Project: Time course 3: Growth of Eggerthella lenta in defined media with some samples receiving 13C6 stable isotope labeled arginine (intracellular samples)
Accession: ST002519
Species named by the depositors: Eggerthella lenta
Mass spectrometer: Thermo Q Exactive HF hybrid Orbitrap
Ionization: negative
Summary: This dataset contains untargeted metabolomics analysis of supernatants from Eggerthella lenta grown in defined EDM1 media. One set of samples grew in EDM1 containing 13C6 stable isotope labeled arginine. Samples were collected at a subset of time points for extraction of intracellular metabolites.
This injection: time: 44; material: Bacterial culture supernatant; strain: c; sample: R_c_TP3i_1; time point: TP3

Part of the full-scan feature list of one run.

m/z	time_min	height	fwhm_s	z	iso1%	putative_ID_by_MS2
115.9208	2.43	3.7e5	14	-	-
129.0558	2.44	1.9e5	11	-	-
61.9883	2.45	1.9e6	4	-	-
116.0353	2.48	4.1e5	3	-	-
116.0354	2.61	3.9e5	16	-	-
132.8679	2.61	3.1e5	31	-	-
131.0350	2.67	3.6e5	8	1	5
61.9883	2.68	2.3e6	4	-	-
155.0020	2.68	2.5e5	8	1	3
105.9895	2.69	3.4e5	31	-	-
89.0055	2.70	2.1e5	5	-	-
61.9883	2.74	2.1e6	3	-	-
61.9883	2.76	1.8e6	4	-	-
205.0141	2.79	7.3e5	16	1	2
204.0177	2.79	5.3e5	17	-	-
61.9883	2.80	2.0e6	6	-	-
105.0173	2.80	6.3e5	17	-	-
135.0107	2.80	4.9e5	13	1	3
133.0122	2.80	3.7e5	20	-	-
104.0209	2.80	3.1e5	14	-	-
116.0353	2.83	3.8e5	6	-	-
91.0038	2.87	2.5e6	14	-	-
100.9337	2.90	2.0e5	52	-	-
61.9883	2.92	2.0e6	2	-	-
117.0194	2.92	5.2e5	17	-	-
89.0053	2.92	3.9e5	20	-	-
61.9883	2.93	2.0e6	11	-	-
135.0107	2.93	4.6e5	22	-	-
116.0354	2.93	4.2e5	10	-	-
68.9958	2.93	2.2e5	14	-	-
91.0038	2.94	2.7e6	8	-	-
115.9208	2.94	3.8e5	17	-	-
115.9207	3.02	3.7e5	9	-	-
61.9883	3.09	1.8e6	7	-	-
61.9883	3.12	1.8e6	3	-	-
91.0037	3.13	2.5e6	9	-	-
116.0353	3.13	3.7e5	4	-	-
68.9958	3.13	2.1e5	12	-	-
132.8679	3.23	2.6e5	29	-	-
115.9208	3.25	4.3e5	16	-	-
116.0354	3.25	3.9e5	9	-	-
68.9958	3.25	1.9e5	5	-	-
68.9958	3.30	2.0e5	16	-	-
91.0037	3.31	2.6e6	5	-	-
61.9883	3.31	1.8e6	17	-	-
116.0353	3.32	3.5e5	3	-	-
181.0719	3.35	4.0e5	7	1	6
115.9207	3.40	3.4e5	4	-	-
100.9337	3.40	1.9e5	6	-	-
91.0037	3.41	2.3e6	4	-	-
137.0357	3.44	4.7e5	7	1	7	C6H5N2O2-
115.9208	3.45	4.1e5	8	-	-
91.0038	3.50	2.6e6	8	-	-
61.9883	3.57	1.7e6	3	-	-
89.0245	3.62	2.9e5	5	-	-
91.0037	3.63	2.6e6	7	-	-
116.0354	3.64	3.5e5	21	-	-	C4H6NO3-
68.9958	3.71	2.1e5	11	-	-
91.0038	3.72	2.7e6	9	-	-
100.9337	3.72	2.2e5	17	-	-
257.8194	3.72	2.2e5	44	-	-
255.8224	3.73	2.2e5	47	-	-
216.9442	3.77	2.4e5	9	-	-
117.0194	3.78	6.5e6	9	1	4
68.9958	3.79	2.0e5	9	-	-
91.0037	3.84	2.7e6	5	-	-
61.9883	3.87	1.7e6	5	-	-
89.0245	3.87	1.6e6	9	-	-
115.9208	3.87	4.2e5	22	-	-
61.9883	3.93	1.6e6	4	-	-
91.0037	3.94	2.6e6	6	-	-
89.0245	3.94	1.9e6	23	1	3
115.9208	3.94	4.3e5	5	-	-
100.9337	3.96	2.2e5	9	-	-
171.9470	3.96	1.9e5	26	-	-
105.9895	3.99	4.0e5	26	-	-
68.9958	3.99	2.4e5	8	-	-
61.9883	4.02	1.5e6	2	-	-
115.9208	4.02	4.7e5	8	-	-
116.0354	4.03	4.5e5	23	-	-	C4H6NO3-
116.9286	4.03	2.8e5	28	-	-
91.0037	4.04	2.7e6	10	-	-
68.9958	4.04	3.5e5	11	-	-
100.9337	4.04	2.3e5	5	-	-
115.9208	4.09	3.8e5	17	-	-
140.9864	4.09	3.3e5	11	1	3
116.0354	4.17	4.5e5	11	-	-
61.9883	4.18	1.6e6	10	-	-
105.9895	4.18	3.8e5	7	-	-
61.9883	4.22	1.8e6	5	-	-
233.8084	4.22	2.2e5	8	-	-
68.9958	4.23	2.4e5	6	-	-
61.9883	4.24	1.7e6	5	-	-
91.0038	4.26	1.8e6	4	-	-
91.0038	4.33	2.8e6	6	-	-
61.9883	4.33	1.9e6	4	-	-
105.9895	4.33	3.9e5	49	-	-
61.9883	4.39	1.7e6	4	-	-
132.8679	4.41	3.9e5	14	-	-
61.9883	4.45	1.9e6	4	-	-
91.0037	4.48	2.8e6	11	-	-
116.0354	4.48	4.5e5	20	-	-
132.8679	4.52	4.2e5	5	-	-
116.9286	4.52	2.5e5	30	-	-
134.0473	4.52	2.4e5	7	1	6
61.9883	4.53	2.0e6	4	-	-
102.9488	4.53	2.4e5	79	-	-
241.8992	4.56	1.6e6	50	-	-
216.8770	4.56	7.7e5	75	1	3
171.0664	4.56	2.4e5	8	1	8
89.0246	4.58	4.2e5	3	-	-
91.0038	4.61	2.9e6	3	-	-
61.9883	4.61	2.0e6	11	-	-
91.0038	4.67	2.7e6	5	-	-
214.8802	4.68	2.5e6	76	-	-
243.8994	4.68	5.0e5	54	-	-
224.9089	4.68	3.2e5	67	-	-
245.8950	4.68	2.0e5	55	-	-
61.9883	4.70	1.9e6	5	-	-
168.8871	4.70	2.3e5	70	-	-
91.0037	4.71	3.0e6	6	-	-
61.9883	4.76	1.9e6	4	-	-
91.0038	4.81	2.8e6	3	-	-
61.9883	4.81	1.8e6	4	-	-
132.8679	4.82	5.4e5	18	-	-
207.9187	4.83	2.3e5	107	-	-
189.9317	4.83	1.9e5	79	-	-
102.9488	4.84	2.7e5	18	-	-
91.0037	4.94	2.9e6	3	-	-
61.9883	4.94	1.9e6	4	-	-
102.9488	4.94	2.6e5	20	-	-
61.9883	4.98	1.9e6	3	-	-
91.0038	5.02	2.9e6	4	-	-
61.9883	5.02	1.8e6	3	-	-
116.0354	5.02	5.4e5	4	-	-
105.9895	5.04	3.1e5	5	-	-
116.9286	5.04	2.2e5	12	-	-
61.9883	5.05	1.4e6	2	-	-
91.0038	5.08	2.8e6	4	-	-
61.9883	5.08	1.9e6	5	-	-
132.8679	5.08	6.4e5	16	-	-
61.9883	5.13	1.8e6	9	-	-
91.0038	5.14	2.7e6	4	-	-
132.8679	5.18	6.1e5	27	-	-
197.8899	5.18	2.6e5	94	-	-
91.0038	5.19	2.9e6	8	-	-
116.9286	5.22	2.1e5	4	-	-
61.9883	5.24	1.8e6	5	-	-
102.9488	5.24	2.0e5	52	-	-
61.9883	5.30	1.8e6	7	-	-
61.9883	5.36	1.8e6	3	-	-
91.0038	5.38	2.9e6	8	-	-
61.9883	5.39	2.0e6	5	-	-
61.9883	5.42	1.8e6	4	-	-
91.0037	5.44	2.9e6	8	-	-
61.9883	5.52	1.9e6	6	-	-
61.9883	5.56	2.1e6	11	-	-
160.8421	5.56	6.8e5	34	-	-
116.9286	5.56	2.1e5	32	-	-
89.0245	5.56	2.0e5	6	-	-
124.9840	5.56	1.9e5	23	-	-
91.0038	5.72	2.4e6	5	-	-
220.1014	5.76	5.1e5	4	1	10	C9H18NO3S-
61.9883	5.77	1.9e6	5	-	-
132.8679	5.79	6.1e5	18	-	-
61.9883	5.83	1.9e6	5	-	-
116.9286	5.86	1.9e5	7	-	-
61.9883	5.87	2.0e6	5	-	-
91.0038	5.90	3.0e6	9	-	-
61.9883	5.90	2.0e6	5	-	-
91.0037	5.99	2.4e6	3	-	-
61.9883	6.01	2.1e6	4	-	-
116.0355	6.09	3.4e5	6	-	-	C4H6NO3-
61.9883	6.10	2.1e6	4	-	-
116.9286	6.12	1.8e5	8	-	-
91.0037	6.13	2.6e6	5	-	-
91.0037	6.19	2.7e6	3	-	-
112.9857	6.19	1.1e6	33	-	-
61.9883	6.20	2.1e6	6	-	-
146.9660	6.20	1.1e6	90	-	-
124.9840	6.20	2.1e5	5	-	-
91.0037	6.25	2.9e6	9	-	-
61.9883	6.25	2.0e6	5	-	-
61.9883	6.27	1.9e6	4	-	-
61.9883	6.51	2.0e6	7	-	-
214.8801	6.51	9.6e5	21	-	-
180.8997	6.51	2.5e5	90	-	-
136.8631	6.53	3.0e5	101	-	-
132.8679	6.54	9.9e5	46	-	-
134.8654	6.54	9.0e5	37	-	-
216.8770	6.55	3.1e5	21	-	-
187.8611	6.56	4.4e6	21	1	2
191.8552	6.56	4.0e5	21	-	-
141.8680	6.56	3.6e5	21	-	-
170.8709	6.56	3.1e5	34	-	-
185.8657	6.56	2.5e5	21	-	-
143.8651	6.56	2.2e5	21	-	-
172.8679	6.56	2.1e5	30	-	-
265.8510	6.58	3.2e5	4	-	-
315.8335	6.58	3.2e5	8	-	-
166.8332	6.58	2.5e5	5	1	15
160.8421	6.58	1.0e7	6	-	-
162.8391	6.58	8.8e6	7	1	2
91.0037	6.58	2.8e6	14	1	3
158.8467	6.58	6.4e5	6	-	-
92.9280	6.59	7.1e5	3	-	-
197.8562	6.59	2.7e5	12	-	-
161.8425	6.59	2.6e5	5	-	-
117.0194	6.60	9.6e5	124	-	-
255.8224	6.61	1.6e7	5	-	-
257.8194	6.61	1.5e7	5	-	-
259.8163	6.61	4.8e6	5	-	-
193.8157	6.61	2.5e6	9	-	-
258.8190	6.61	1.1e6	5	1	14
256.8221	6.61	1.0e6	5	-	-
253.8269	6.61	9.3e5	5	-	-
297.8693	6.61	5.2e5	6	1	6
221.8424	6.61	4.6e5	6	-	-
261.8924	6.61	2.8e5	7	-	-
195.8198	6.61	2.7e5	10	-	-
285.8143	6.61	2.2e5	6	-	-
80.9749	6.61	1.9e5	5	-	-
263.8896	6.61	1.9e5	7	-	-
317.8305	6.61	1.9e5	5	-	-
283.8173	6.61	1.9e5	6	-	-
261.8133	6.63	5.6e5	6	-	-
153.8686	6.64	5.7e6	5	-	-
155.8657	6.64	3.8e6	5	-	-
116.0353	6.64	8.6e5	6	-	-
154.8688	6.64	6.5e5	5	-	-
219.8454	6.64	6.4e5	6	-	-
157.8627	6.64	5.9e5	5	-	-
156.8658	6.64	4.4e5	5	-	-
151.8741	6.64	3.3e5	5	-	-
232.8537	6.64	2.3e5	6	-	-
197.8080	6.65	4.8e7	9	1	2
195.8111	6.65	4.0e7	9	-	-
201.8021	6.65	5.1e6	9	1	3
172.8425	6.65	2.6e6	5	-	-
174.8396	6.65	2.5e6	5	-	-
128.0354	6.65	1.0e6	120	-	-	C5H6NO3-
196.8114	6.65	7.9e5	9	-	-
199.7547	6.65	3.0e5	7	-	-
175.8397	6.65	3.0e5	5	-	-
176.8367	6.66	8.1e5	5	-	-
91.0037	6.66	3.1e6	7	-	-
94.9251	6.66	4.3e5	4	-	-
173.8426	6.66	3.1e5	5	-	-
199.8579	6.66	3.0e5	8	-	-
96.9696	6.66	2.7e5	7	-	-
179.8405	6.66	2.2e5	11	-	-
181.8375	6.66	2.1e5	11	-	-
205.8398	6.67	5.2e6	10	-	-
207.8368	6.67	4.9e6	10	-	-
209.8339	6.67	1.5e6	8	-	-
117.0193	6.67	1.1e6	4	-	-
200.8055	6.67	4.9e5	9	-	-
125.8731	6.67	4.8e5	11	-	-
161.8498	6.67	4.4e5	7	-	-
164.8394	6.67	4.3e5	4	-	-
162.8424	6.67	3.3e5	4	-	-
127.8702	6.67	3.0e5	11	-	-
163.8469	6.68	4.5e5	8	-	-
203.8444	6.68	3.6e5	10	-	-
413.6502	6.71	3.8e5	4	-	-
411.6532	6.71	3.8e5	4	-	-
415.6473	6.71	2.6e5	4	-	-
117.9287	6.71	2.5e5	6	-	-
439.6846	6.72	3.3e5	4	-	-
441.6814	6.72	3.2e5	4	-	-
443.6786	6.72	2.1e5	4	-	-
217.8656	6.73	3.5e5	8	-	-
182.8713	6.73	3.3e5	9	-	-
216.8538	6.73	2.6e5	7	1	17
215.8685	6.74	5.4e5	8	-	-
219.8455	6.74	5.4e5	4	-	-
119.9075	6.74	4.6e5	10	-	-
116.9209	6.74	3.2e5	3	-	-
184.8684	6.74	2.3e5	9	-	-
163.8974	6.75	9.6e5	9	-	-
265.8511	6.75	4.0e5	4	-	-
297.7333	6.75	3.7e5	4	-	-
221.8425	6.75	3.4e5	4	-	-
295.7364	6.75	3.2e5	4	1	15
165.8944	6.75	3.1e5	9	-	-
299.7304	6.75	2.0e5	4	-	-
315.8334	6.76	3.3e5	4	-	-
267.8480	6.76	2.7e5	4	-	-
317.8304	6.76	2.1e5	4	-	-
169.8340	6.76	2.0e5	3	-	-
116.9285	6.77	2.4e6	9	-	-
213.8798	6.77	4.4e5	5	-	-
299.8662	6.77	3.4e5	4	-	-
61.9883	6.77	3.1e5	9	-	-
263.8896	6.77	2.1e5	4	-	-
100.9336	6.78	7.4e6	4	-	-
144.9235	6.78	5.9e6	4	1	1
134.8947	6.78	3.2e6	4	-	-
136.8917	6.78	1.0e6	4	-	-
101.9338	6.78	8.9e5	4	1	5
173.9262	6.78	7.7e5	6	-	-
145.9236	6.78	6.6e5	4	1	10
112.9856	6.78	4.9e5	4	-	-
98.9392	6.78	4.4e5	3	-	-
99.9258	6.78	4.0e5	6	1	14
231.9317	6.78	4.0e5	3	-	-
135.8947	6.78	3.3e5	4	-	-
142.9290	6.78	3.0e5	5	-	-
117.9287	6.78	2.7e5	3	1	8
102.9320	6.78	2.1e5	3	-	-
115.9207	6.79	8.4e6	4	-	-
116.9209	6.79	9.5e5	4	1	7
113.9263	6.79	4.4e5	4	-	-
117.9191	6.79	2.4e5	5	-	-
164.0718	6.83	4.8e5	4	1	12
296.8824	6.85	6.2e5	10	1	5
128.9596	6.86	1.7e7	5	1	2
91.0037	6.86	2.6e6	4	-	-
380.8440	6.86	4.2e5	10	1	6
212.9210	6.86	3.3e5	5	1	3
464.8054	6.86	2.4e5	10	1	7
548.7670	6.86	1.8e5	9	1	8
91.0037	6.90	2.6e6	6	-	-
130.0874	6.95	1.2e6	5	1	6
112.9857	6.95	4.9e5	5	-	-
230.0127	6.95	2.4e5	4	-	-
99.9259	6.95	2.3e5	4	-	-
115.9207	6.97	6.3e6	5	-	-
144.9235	6.97	3.0e6	5	-	-
116.9209	6.97	6.9e5	5	-	-
113.9263	7.00	3.9e5	7	-	-
116.9285	7.02	1.7e6	5	-	-
61.9883	7.02	3.2e5	4	-	-
134.8947	7.04	8.2e5	4	-	-
101.9338	7.04	6.1e5	7	-	-
112.9857	7.04	5.6e5	5	-	-
99.9259	7.04	3.4e5	5	-	-
102.0197	7.05	2.0e5	17	-	-
134.8947	7.08	1.6e6	8	-	-
136.8917	7.08	5.0e5	33	-	-
135.8948	7.08	1.8e5	19	-	-
98.9392	7.11	5.5e5	5	-	-
115.9443	7.11	2.4e5	10	-	-
100.9337	7.12	1.0e7	3	1	0
116.9285	7.12	3.5e6	9	-	-
101.9338	7.12	1.1e6	32	-	-
61.9883	7.12	8.1e5	6	-	-
99.9258	7.12	4.7e5	6	-	-
117.9191	7.12	3.8e5	43	-	-
146.9217	7.12	2.7e5	38	-	-
231.9318	7.13	8.1e5	6	-	-
115.8982	7.13	2.1e5	14	-	-
115.9207	7.16	1.3e7	25	-	-
144.9235	7.16	8.6e6	10	-	-
116.9209	7.16	1.5e6	11	1	7
145.9236	7.16	1.0e6	29	-	-
113.9263	7.16	7.2e5	28	-	-
213.8799	7.16	2.4e5	31	-	-
112.9857	7.17	7.0e5	3	-	-
142.9290	7.17	4.7e5	21	-	-
102.9323	7.17	2.1e5	3	-	-
115.9430	7.19	2.1e5	9	1	11
100.9337	7.21	9.4e6	33	-	-
116.9285	7.21	3.6e6	6	-	-
116.0353	7.21	8.5e5	9	1	5
98.9392	7.21	5.0e5	6	-	-
117.9287	7.21	4.3e5	34	-	-
102.0197	7.21	2.4e5	18	-	-
114.9341	7.21	2.0e5	34	-	-
163.8974	7.22	1.9e5	13	-	-
144.9234	7.25	8.2e6	13	-	-
91.0037	7.25	2.5e6	10	-	-
112.9857	7.25	6.9e5	5	-	-
99.9258	7.25	4.7e5	14	-	-
190.9285	7.25	3.7e5	37	-	-
146.9386	7.25	2.1e5	34	-	-
200.8590	7.30	3.7e5	12	-	-
116.0355	7.31	7.6e5	6	-	-
98.9393	7.31	5.0e5	8	-	-
61.9883	7.33	7.5e5	6	-	-
142.9290	7.39	3.8e5	20	-	-
91.0037	7.41	2.1e6	7	-	-
112.9857	7.41	8.7e5	12	-	-
61.9883	7.41	8.5e5	5	-	-
98.9392	7.42	4.6e5	4	-	-
116.9285	7.45	3.7e6	11	1	0
115.9439	7.45	1.9e5	14	1	10
98.9393	7.46	4.1e5	9	1	2
312.8364	7.46	1.9e5	14	-	-
115.9207	7.48	9.8e6	12	1	0
61.9883	7.48	7.5e5	3	-	-
144.9235	7.52	6.8e6	11	-	-
116.9285	7.52	3.7e6	5	-	-
91.0037	7.52	2.0e6	8	-	-
134.8947	7.52	1.3e6	7	-	-
61.9883	7.54	8.0e5	3	-	-
194.9059	7.57	7.9e5	32	-	-
146.9660	7.58	3.6e5	14	-	-
117.0193	7.61	1.9e6	62	1	5
128.0354	7.61	1.4e6	74	1	5	C5H6NO3-
